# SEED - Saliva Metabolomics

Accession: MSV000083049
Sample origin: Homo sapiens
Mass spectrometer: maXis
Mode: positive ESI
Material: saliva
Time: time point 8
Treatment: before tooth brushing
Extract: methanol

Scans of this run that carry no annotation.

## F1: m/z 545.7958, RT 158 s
{"mz": [508.2611, 397.2250, 380.2305, 380.2039, 371.7047, 349.1928, 342.1893, 341.1869, 323.1754, 283.1807, 283.1450, 266.1188, 252.1391, 245.1363, 244.1340, 227.1066, 226.1225, 212.1417, 198.1270, 196.1186, 195.1166, 186.1271, 167.1211, 156.0867, 155.0843, 147.0788, 129.1048, 128.0918, 127.0888, 126.0569, 115.0886, 101.0731, 98.0622, 84.0465, 70.0668], "relInt": [0.05, 0.08, 0.07, 0.08, 0.05, 0.08, 0.09, 0.30, 0.10, 0.06, 0.10, 0.05, 0.11, 0.09, 0.51, 0.08, 0.21, 0.05, 0.10, 0.05, 0.20, 0.08, 0.13, 0.08, 0.88, 0.14, 0.17, 0.07, 1.00, 0.24, 0.08, 0.05, 0.20, 0.05, 0.44]}

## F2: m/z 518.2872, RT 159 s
{"mz": [501.2815, 477.2869, 437.2492, 381.2363, 380.2341, 380.2005, 369.2286, 366.2201, 352.2052, 340.1677, 335.1516, 283.1807, 283.1450, 266.1181, 255.1497, 252.1390, 252.1126, 244.1335, 227.1100, 226.1225, 212.1425, 198.1263, 195.1163, 186.1268, 175.1207, 167.1207, 155.0839, 147.0790, 129.1045, 127.0887, 126.0570, 115.0883, 110.0733, 98.0618, 84.0460, 70.0666], "relInt": [0.17, 0.13, 0.16, 0.17, 0.56, 0.16, 0.17, 0.13, 0.21, 0.13, 0.23, 0.65, 0.31, 0.12, 0.16, 0.20, 0.13, 0.76, 0.12, 0.76, 0.13, 0.25, 0.33, 0.40, 0.14, 0.18, 0.86, 0.22, 0.68, 1.00, 0.38, 0.36, 0.67, 0.22, 0.21, 0.93]}

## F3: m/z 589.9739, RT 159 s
{"mz": [562.3020, 477.2872, 390.2513, 380.2339, 349.1932, 323.1771, 283.1797, 283.1449, 266.1184, 252.1383, 245.1355, 244.1331, 227.1085, 226.1222, 209.0962, 198.1269, 195.1165, 186.1270, 185.0952, 175.1217, 167.1205, 157.0996, 156.0882, 155.0838, 147.0790, 130.0539, 129.1045, 127.0887, 126.0569, 115.0887, 110.0744, 101.0725, 98.0622, 84.0828, 84.0461, 70.0669], "relInt": [0.10, 0.13, 0.17, 0.37, 0.09, 0.15, 0.34, 0.31, 0.17, 0.21, 0.13, 0.98, 0.11, 0.61, 0.12, 0.20, 0.33, 0.18, 0.21, 0.09, 0.10, 0.68, 0.11, 0.98, 0.34, 0.10, 0.48, 1.00, 0.27, 0.21, 0.11, 0.12, 0.12, 0.12, 0.12, 0.60]}

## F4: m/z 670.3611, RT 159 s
{"mz": [623.3606, 614.3506, 608.8278, 588.9741, 588.6386, 556.9562, 556.6223, 556.2883, 528.2911, 527.2913, 494.5938, 477.2886, 457.9167, 384.1581, 380.2340, 327.1363, 309.1242, 284.1823, 283.1808, 252.1388, 245.1176, 244.1332, 235.1226, 226.1220, 195.1151, 186.1270, 167.1202, 155.0846, 147.0791, 129.1047, 127.0891, 126.0578, 110.0737, 101.0728, 84.0462, 70.0670], "relInt": [0.30, 0.14, 0.16, 0.20, 0.19, 0.14, 0.36, 0.33, 0.15, 0.45, 0.13, 0.16, 0.17, 0.44, 0.42, 0.26, 0.27, 0.14, 0.60, 0.18, 0.87, 1.00, 0.14, 0.20, 0.24, 0.26, 0.14, 0.60, 0.28, 0.35, 0.46, 0.39, 0.36, 0.18, 0.14, 0.33]}

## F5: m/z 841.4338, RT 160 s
{"mz": [841.4337, 818.4545, 817.4582, 804.8951, 804.3958, 756.8724, 756.3686, 755.8685, 727.8561, 727.3584, 720.4047, 663.8319, 663.3289, 623.3531, 607.8112, 599.2991, 585.3017, 574.3350, 536.9342, 536.6013, 526.3001, 506.2869, 504.2476, 477.2839, 381.2322, 380.2304, 283.1778, 245.1338, 244.1304, 214.1308, 197.1035, 155.0827, 147.0774, 129.1028, 126.0556, 110.0719], "relInt": [1.00, 0.05, 0.07, 0.07, 0.08, 0.07, 0.15, 0.18, 0.06, 0.07, 0.09, 0.05, 0.09, 0.12, 0.06, 0.08, 0.07, 0.08, 0.06, 0.05, 0.06, 0.07, 0.07, 0.13, 0.07, 0.24, 0.10, 0.10, 0.73, 0.06, 0.07, 0.07, 0.10, 0.06, 0.07, 0.05]}

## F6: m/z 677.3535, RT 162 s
{"mz": [662.3514, 626.3303, 625.9952, 625.6609, 598.8177, 565.3031, 477.2749, 381.2302, 380.2253, 349.1834, 341.1784, 323.1694, 283.1747, 283.1383, 266.1127, 252.1325, 245.1306, 244.1277, 227.1031, 226.1171, 224.1379, 198.1221, 195.1117, 186.1223, 185.0910, 167.1169, 157.0960, 156.0838, 155.0806, 147.0754, 129.1019, 128.0891, 127.0860, 126.0543, 98.0599, 70.0652], "relInt": [0.07, 0.06, 0.11, 0.08, 0.06, 0.05, 0.11, 0.06, 0.27, 0.11, 0.06, 0.06, 0.17, 0.12, 0.05, 0.27, 0.06, 0.51, 0.05, 0.22, 0.05, 0.05, 0.18, 0.08, 0.08, 0.09, 0.17, 0.09, 1.00, 0.13, 0.23, 0.06, 0.79, 0.19, 0.08, 0.22]}

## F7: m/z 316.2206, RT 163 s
{"mz": [285.1298, 257.1352, 212.1155, 203.1365, 199.1790, 195.0887, 194.0895, 152.0798, 136.0747, 120.0803, 120.0556, 111.0737, 110.0703, 103.0541, 103.0368, 93.0441, 91.0556, 87.0994, 86.0965, 84.0797, 84.0452, 81.0441, 70.0624], "relInt": [0.03, 0.03, 0.04, 0.07, 0.34, 0.04, 0.05, 0.03, 0.11, 0.19, 0.03, 0.10, 0.32, 0.04, 0.03, 0.05, 0.03, 0.04, 1.00, 0.14, 0.04, 0.04, 0.04]}

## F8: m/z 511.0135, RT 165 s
{"mz": [496.2539, 477.2570, 463.2564, 446.2287, 418.7077, 381.2188, 380.2198, 371.6906, 366.2058, 349.1792, 323.1624, 283.1696, 283.1334, 271.1445, 266.1082, 252.1286, 244.1235, 227.1010, 226.1141, 224.1353, 198.1187, 197.0999, 195.1085, 186.1198, 172.1045, 167.1155, 156.0808, 155.0779, 147.0727, 129.0994, 127.0837, 126.0519, 115.0851, 112.0853, 98.0583, 70.0642], "relInt": [0.10, 0.15, 0.09, 0.10, 0.06, 0.07, 0.29, 0.08, 0.14, 0.24, 0.07, 0.24, 0.17, 0.12, 0.07, 0.27, 0.48, 0.07, 0.28, 0.07, 0.08, 0.07, 0.34, 0.12, 0.08, 0.21, 0.07, 1.00, 0.12, 0.26, 0.90, 0.40, 0.16, 0.09, 0.26, 0.50]}

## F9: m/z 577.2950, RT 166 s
{"mz": [577.2887, 551.2797, 501.2628, 500.7614, 500.2594, 487.2533, 483.2545, 479.2260, 452.2363, 451.7357, 403.7123, 403.2094, 380.2183, 355.1863, 354.6855, 349.1799, 341.1744, 283.1347, 252.1284, 244.1227, 226.1143, 224.1337, 213.1187, 198.1191, 195.1085, 186.0826, 167.1144, 156.0808, 155.0782, 129.0992, 128.0865, 127.0837, 126.0525, 115.0840, 98.0580, 70.0642], "relInt": [0.05, 0.07, 0.05, 0.16, 0.25, 0.07, 0.06, 0.04, 0.08, 0.12, 0.10, 0.22, 0.04, 0.06, 0.10, 0.10, 0.05, 0.08, 0.25, 0.05, 0.13, 0.04, 0.09, 0.05, 0.14, 0.05, 0.07, 0.09, 1.00, 0.05, 0.05, 0.65, 0.19, 0.06, 0.06, 0.17]}

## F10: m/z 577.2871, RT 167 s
{"mz": [577.2806, 551.2741, 500.7545, 500.2529, 454.2232, 452.2283, 451.7268, 403.7062, 403.2041, 380.2133, 380.1834, 355.1793, 354.6798, 349.1742, 323.1607, 283.1675, 283.1287, 266.1027, 253.1277, 252.1250, 244.1205, 226.1105, 213.1162, 195.1063, 186.1168, 167.1112, 156.0785, 155.0762, 129.0979, 128.0843, 127.0822, 126.0506, 115.0831, 110.0669, 98.0568, 70.0634], "relInt": [0.05, 0.06, 0.15, 0.24, 0.06, 0.06, 0.12, 0.11, 0.24, 0.06, 0.07, 0.06, 0.12, 0.11, 0.05, 0.07, 0.13, 0.06, 0.05, 0.24, 0.12, 0.17, 0.06, 0.16, 0.05, 0.09, 0.08, 1.00, 0.13, 0.05, 0.72, 0.18, 0.07, 0.05, 0.09, 0.22]}

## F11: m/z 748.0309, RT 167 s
{"mz": [697.0079, 696.6732, 696.3391, 662.3304, 639.2947, 536.9128, 536.5751, 504.5629, 504.2271, 477.2607, 380.2142, 349.1737, 342.1723, 341.1688, 323.1591, 283.1657, 283.1298, 266.1050, 252.1250, 244.1206, 226.1106, 204.0782, 198.1160, 195.1054, 186.1172, 167.1114, 156.0789, 155.0761, 129.0981, 128.0847, 127.0822, 126.0505, 115.0836, 98.0571, 84.0412, 70.0629], "relInt": [0.08, 0.14, 0.15, 0.05, 0.07, 0.05, 0.06, 0.06, 0.06, 0.08, 0.18, 0.11, 0.06, 0.34, 0.05, 0.12, 0.15, 0.07, 0.28, 0.26, 0.22, 0.05, 0.07, 0.19, 0.06, 0.10, 0.09, 1.00, 0.16, 0.07, 0.73, 0.26, 0.06, 0.10, 0.06, 0.23]}

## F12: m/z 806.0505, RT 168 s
{"mz": [806.0528, 749.3664, 749.0303, 748.6959, 720.3762, 623.3281, 574.3126, 477.2652, 467.2115, 437.1632, 381.2204, 380.2176, 349.1758, 283.1660, 283.1306, 266.1046, 252.1261, 244.1209, 227.1109, 226.1115, 204.0801, 198.1173, 195.1060, 186.1172, 167.1132, 157.0920, 155.0764, 147.0720, 138.0502, 129.0981, 127.0826, 126.0512, 115.0838, 101.0678, 98.0575, 70.0636], "relInt": [0.23, 0.30, 0.35, 0.27, 0.15, 0.20, 0.13, 0.31, 0.11, 0.16, 0.16, 0.54, 0.13, 0.26, 0.47, 0.25, 0.27, 0.84, 0.12, 0.81, 0.23, 0.16, 0.30, 0.12, 0.19, 0.13, 1.00, 0.18, 0.15, 0.29, 0.72, 0.59, 0.27, 0.13, 0.11, 0.29]}
